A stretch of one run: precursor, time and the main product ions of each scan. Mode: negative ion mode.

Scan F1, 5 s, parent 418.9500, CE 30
(254.950 999)
(276.891 694)
(258.930 624)
(255.233 603)
(59.014 584)
(383.207 527)
(146.965 487)
(276.928 483)
(358.996 435)
(312.856 416)

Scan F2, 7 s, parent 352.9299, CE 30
(274.937 999)
(252.917 787)
(255.228 396)
(270.925 357)
(172.956 353)
(61.991 320)
(232.928 314)
(271.096 305)
(316.863 262)
(272.868 248)

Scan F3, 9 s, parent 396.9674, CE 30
(276.938 999)
(254.906 894)
(59.015 688)
(336.959 618)
(316.871 511)
(315.111 409)
(217.002 399)
(318.943 363)
(296.885 255)
(334.816 255)

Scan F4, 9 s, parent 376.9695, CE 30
(146.965 999)
(281.245 800)
(258.925 785)
(248.975 736)
(276.924 632)
(296.888 504)
(294.908 410)
(276.894 397)
(59.013 358)
(61.990 341)

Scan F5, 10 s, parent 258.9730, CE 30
(158.960 999)
(94.981 474)
(59.016 123)
(176.986 99)
(121.031 88)
(134.966 87)
(76.969 86)
(116.935 81)
(61.991 77)
(116.952 74)

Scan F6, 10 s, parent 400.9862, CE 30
(236.994 999)
(176.972 371)
(258.961 263)
(59.015 258)
(230.940 213)
(283.264 205)
(146.968 187)
(338.847 155)
(320.843 151)
(61.990 132)

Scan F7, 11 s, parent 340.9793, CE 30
(176.971 999)
(59.014 525)
(158.959 413)
(278.878 275)
(61.989 211)
(94.979 203)
(198.910 187)
(258.928 176)
(199.170 170)
(281.246 152)

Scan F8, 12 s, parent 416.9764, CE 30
(252.968 999)
(59.014 798)
(274.939 368)
(192.950 301)
(236.991 225)
(246.911 214)
(336.875 190)
(176.971 172)
(380.852 158)
(316.984 127)

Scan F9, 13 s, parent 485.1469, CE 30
(485.141 999)
(141.017 8)
(342.971 7)
(422.897 6)
(360.828 6)
(225.927 6)
(146.966 5)
(239.123 5)
(223.021 5)
(466.895 5)

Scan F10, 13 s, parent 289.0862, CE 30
(289.088 999)
(212.049 110)
(211.042 31)
(196.052 18)
(184.052 14)
(183.049 9)
(149.037 9)
(61.989 9)
(146.968 7)
(192.944 7)

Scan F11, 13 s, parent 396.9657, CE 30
(254.905 999)
(276.933 817)
(360.879 530)
(274.934 477)
(59.015 460)
(248.978 413)
(217.001 401)
(236.910 369)
(336.963 352)
(254.948 334)

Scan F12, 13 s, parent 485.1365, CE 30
(485.139 999)
(141.021 29)
(239.004 28)
(236.996 20)
(342.956 19)
(325.869 19)
(314.990 18)
(201.028 18)
(384.988 15)
(360.827 15)

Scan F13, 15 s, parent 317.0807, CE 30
(146.966 999)
(61.989 947)
(317.082 772)
(159.017 186)
(255.234 143)
(59.015 140)
(217.004 118)
(212.049 49)
(298.992 42)
(280.901 40)

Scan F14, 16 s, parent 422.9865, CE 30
(258.975 999)
(59.013 933)
(265.149 631)
(255.231 619)
(320.853 543)
(176.982 515)
(360.841 512)
(258.930 488)
(176.972 448)
(225.935 304)

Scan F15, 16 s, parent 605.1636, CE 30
(605.159 999)
(146.967 40)
(568.773 23)
(603.258 12)
(568.889 11)
(460.967 10)
(542.818 8)
(504.754 8)
(441.268 7)
(61.990 6)

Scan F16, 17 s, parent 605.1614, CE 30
(605.159 999)
(146.967 28)
(440.918 15)
(359.003 12)
(568.874 12)
(333.996 10)
(434.870 10)
(440.879 9)
(61.988 9)
(542.882 8)

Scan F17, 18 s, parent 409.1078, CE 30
(409.108 999)
(288.080 19)
(59.014 10)
(265.147 10)
(319.078 7)
(180.939 7)
(212.041 7)
(346.943 7)
(61.988 6)
(294.891 6)

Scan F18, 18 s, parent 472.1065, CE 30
(61.988 999)
(225.924 117)
(248.977 95)
(417.877 82)
(435.861 79)
(392.852 70)
(225.939 57)
(146.960 49)
(328.907 46)
(435.921 42)

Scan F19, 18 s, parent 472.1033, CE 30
(61.988 999)
(225.927 254)
(248.979 248)
(301.919 120)
(435.873 112)
(417.907 94)
(146.966 84)
(455.315 82)
(409.122 70)
(327.913 69)

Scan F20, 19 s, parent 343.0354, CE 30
(201.025 999)
(59.014 610)
(283.263 166)
(157.035 146)
(262.987 89)
(201.005 74)
(280.972 71)
(324.882 64)
(198.965 63)
(178.966 60)

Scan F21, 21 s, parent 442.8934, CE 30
(225.929 999)
(327.808 767)
(380.880 680)
(198.908 634)
(217.004 538)
(300.985 497)
(61.989 457)
(399.240 456)
(146.966 446)
(360.980 446)

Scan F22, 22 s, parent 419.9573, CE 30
(258.921 999)
(401.890 498)
(255.944 497)
(164.961 479)
(164.968 479)
(365.868 475)
(277.978 414)
(259.963 400)
(258.966 400)
(339.846 343)

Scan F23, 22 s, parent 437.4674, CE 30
(254.951 999)
(209.949 811)
(254.936 736)
(376.943 639)
(400.976 527)
(279.989 441)
(279.015 330)
(59.012 304)
(340.903 243)
(80.915 178)

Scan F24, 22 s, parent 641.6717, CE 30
(601.709 999)
(561.700 211)
(601.685 156)
(561.755 151)
(579.878 92)
(146.965 77)
(78.918 68)
(225.927 57)

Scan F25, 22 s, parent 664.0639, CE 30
(664.066 999)
(664.194 8)

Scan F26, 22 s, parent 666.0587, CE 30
(666.061 999)

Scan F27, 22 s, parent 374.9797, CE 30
(217.001 999)
(173.013 233)
(59.013 224)
(320.919 224)
(146.967 202)
(254.918 200)
(232.927 127)
(156.982 105)
(61.990 90)
(59.021 64)

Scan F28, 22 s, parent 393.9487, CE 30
(314.875 999)
(357.872 799)
(178.971 753)
(61.992 443)
(161.021 357)
(333.935 257)

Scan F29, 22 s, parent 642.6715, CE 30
(602.702 999)
(602.674 200)
(602.723 200)
(562.724 193)

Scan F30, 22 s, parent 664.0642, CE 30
(664.066 999)
(661.953 6)

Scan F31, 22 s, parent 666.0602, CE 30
(666.061 999)

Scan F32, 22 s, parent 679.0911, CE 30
(679.091 999)
(666.064 895)

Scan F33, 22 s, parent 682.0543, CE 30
(682.057 999)
(538.022 65)
(636.060 37)
(679.097 23)
(654.037 15)
(638.058 15)

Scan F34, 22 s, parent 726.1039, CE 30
(726.102 999)
(726.159 28)
(726.199 9)

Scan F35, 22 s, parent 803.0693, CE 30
(803.071 999)
(146.967 6)

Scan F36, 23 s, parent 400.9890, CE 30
(236.987 999)
(176.972 598)
(230.948 379)
(223.940 299)
(225.029 225)
(222.941 224)
(158.956 189)
(59.015 173)
(61.991 157)
(227.009 150)

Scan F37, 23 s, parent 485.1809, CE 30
(59.015 999)

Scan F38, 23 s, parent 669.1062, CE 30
(669.065 999)

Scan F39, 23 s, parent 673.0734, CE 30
(669.069 999)
(673.073 776)
(669.102 193)

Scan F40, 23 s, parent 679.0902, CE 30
(679.087 999)
(673.090 9)
(225.927 7)

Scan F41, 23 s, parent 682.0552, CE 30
(682.053 999)
(679.086 29)
(636.043 22)
(538.019 21)
(538.009 15)
(515.035 10)
(601.855 5)

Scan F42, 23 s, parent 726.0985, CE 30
(726.102 999)
(682.042 6)

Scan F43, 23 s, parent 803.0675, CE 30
(803.071 999)
(726.105 14)

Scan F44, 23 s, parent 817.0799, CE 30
(817.091 999)
(803.044 99)

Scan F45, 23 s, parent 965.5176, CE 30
(885.560 999)
(965.522 52)

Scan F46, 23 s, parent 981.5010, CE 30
(899.531 999)
(981.493 400)
(885.552 169)

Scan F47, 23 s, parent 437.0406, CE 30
(437.043 999)
(254.952 298)
(272.958 161)
(260.970 131)
(400.968 130)
(376.930 94)
(367.004 93)
(366.995 62)
(327.117 59)
(318.937 58)

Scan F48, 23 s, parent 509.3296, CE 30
(509.329 999)
(243.038 16)

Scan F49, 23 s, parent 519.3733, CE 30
(519.371 999)
(263.133 96)
(255.228 25)
(509.315 10)
(465.880 6)
(96.957 5)

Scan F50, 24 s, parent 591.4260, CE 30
(591.428 999)
(307.155 17)
(575.435 15)
(335.184 8)

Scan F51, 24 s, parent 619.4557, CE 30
(619.460 999)
(335.194 23)
(591.422 13)
(591.400 10)
(591.446 10)
(617.484 6)

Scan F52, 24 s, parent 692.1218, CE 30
(692.123 999)
(689.920 8)
(619.470 7)

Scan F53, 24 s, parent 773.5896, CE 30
(773.596 999)
(771.128 27)
(517.353 26)
(692.128 17)
(692.059 14)
(547.393 12)
(692.113 12)

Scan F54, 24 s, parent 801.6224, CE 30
(801.628 999)
(773.619 19)
(773.589 11)

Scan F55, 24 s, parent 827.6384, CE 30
(827.641 999)
(801.629 179)

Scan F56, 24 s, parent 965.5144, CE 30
(885.556 999)
(965.517 243)

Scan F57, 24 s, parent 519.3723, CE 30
(519.373 999)
(263.131 96)
(255.233 12)
(517.723 6)

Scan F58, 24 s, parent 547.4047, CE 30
(547.403 999)
(263.131 29)
(291.163 23)

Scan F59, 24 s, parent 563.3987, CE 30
(563.399 999)
(307.157 53)
(547.405 33)

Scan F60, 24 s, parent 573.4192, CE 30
(573.419 999)
(563.399 43)
(291.161 27)
(571.595 6)

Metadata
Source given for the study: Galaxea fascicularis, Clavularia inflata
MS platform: ABI Sciex 6600 TripleTOF
Preparation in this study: Frozen holobiont ground, extracted with methanol/acetonitrile/water (2:2:1), dried, reconstituted in acetonitrile/water; HILIC (BEH Amide) LC-MS/MS on TripleTOF 6600, IDA, positive and negative modes.
Time: 72 h
Method: HILIC, negative mode
Treatment: heat stress (33 °C)
Material: whole coral holobiont
Title: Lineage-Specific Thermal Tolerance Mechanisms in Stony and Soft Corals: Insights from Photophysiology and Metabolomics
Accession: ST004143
